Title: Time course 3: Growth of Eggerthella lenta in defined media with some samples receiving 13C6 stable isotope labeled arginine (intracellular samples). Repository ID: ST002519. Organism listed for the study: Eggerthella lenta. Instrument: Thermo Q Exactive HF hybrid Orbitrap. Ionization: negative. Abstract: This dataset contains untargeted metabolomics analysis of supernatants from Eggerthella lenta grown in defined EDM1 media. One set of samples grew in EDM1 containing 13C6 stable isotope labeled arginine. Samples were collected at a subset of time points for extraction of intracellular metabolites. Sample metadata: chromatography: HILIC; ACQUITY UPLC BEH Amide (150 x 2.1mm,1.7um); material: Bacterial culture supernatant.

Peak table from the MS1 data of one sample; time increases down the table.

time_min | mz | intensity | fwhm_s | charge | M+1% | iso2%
2.12 | 61.010 | 9.1e3 | 5 | - | - | -
2.12 | 124.984 | 8.8e3 | 3 | - | - | -
2.13 | 100.953 | 2.0e4 | 4 | - | - | -
2.13 | 248.862 | 1.2e4 | 3 | - | - | -
2.13 | 220.873 | 1.1e4 | 22 | - | - | -
2.15 | 112.981 | 1.3e4 | 8 | - | - | -
2.16 | 100.953 | 1.9e4 | 3 | - | - | -
2.19 | 320.865 | 1.4e4 | 12 | - | - | -
2.19 | 150.916 | 1.1e4 | 22 | - | - | -
2.19 | 127.015 | 8.9e3 | 17 | - | - | -
2.19 | 122.976 | 7.6e3 | 5 | - | - | -
2.20 | 140.986 | 5.9e4 | 31 | - | - | -
2.20 | 90.988 | 5.2e4 | 20 | - | - | -
2.20 | 146.906 | 2.4e4 | 34 | - | - | -
2.20 | 190.974 | 1.9e4 | 5 | - | - | -
2.20 | 241.913 | 1.3e4 | 10 | - | - | -
2.20 | 390.838 | 1.3e4 | 10 | - | - | -
2.20 | 249.942 | 1.2e4 | 25 | - | - | -
2.20 | 112.981 | 1.1e4 | 6 | - | - | -
2.20 | 103.040 | 1.0e4 | 8 | - | - | -
2.20 | 125.899 | 9.6e3 | 11 | - | - | -
2.20 | 189.889 | 9.5e3 | 17 | - | - | -
2.20 | 215.010 | 8.8e3 | 13 | - | - | -
2.20 | 119.025 | 7.9e3 | 5 | - | - | -
2.20 | 117.022 | 7.4e3 | 4 | - | - | -
2.21 | 171.012 | 6.5e4 | 9 | - | - | -
2.21 | 235.859 | 9.7e3 | 43 | - | - | -
2.21 | 199.851 | 7.7e3 | 13 | - | - | -
2.22 | 190.938 | 1.8e4 | 12 | - | - | -
2.22 | 231.942 | 1.5e4 | 12 | - | - | -
2.22 | 306.859 | 9.8e3 | 24 | - | - | -
2.22 | 82.972 | 7.7e3 | 6 | - | - | -
2.22 | 273.919 | 7.7e3 | 15 | - | - | -
2.22 | 192.890 | 7.4e3 | 13 | - | - | -
2.24 | 384.846 | 1.1e4 | 47 | - | - | -
2.24 | 307.845 | 9.9e3 | 9 | - | - | -
2.24 | 175.981 | 9.4e3 | 36 | - | - | -
2.24 | 208.044 | 8.9e3 | 7 | - | - | -
2.24 | 156.030 | 8.4e3 | 4 | - | - | -
2.24 | 114.990 | 7.5e3 | 14 | - | - | -
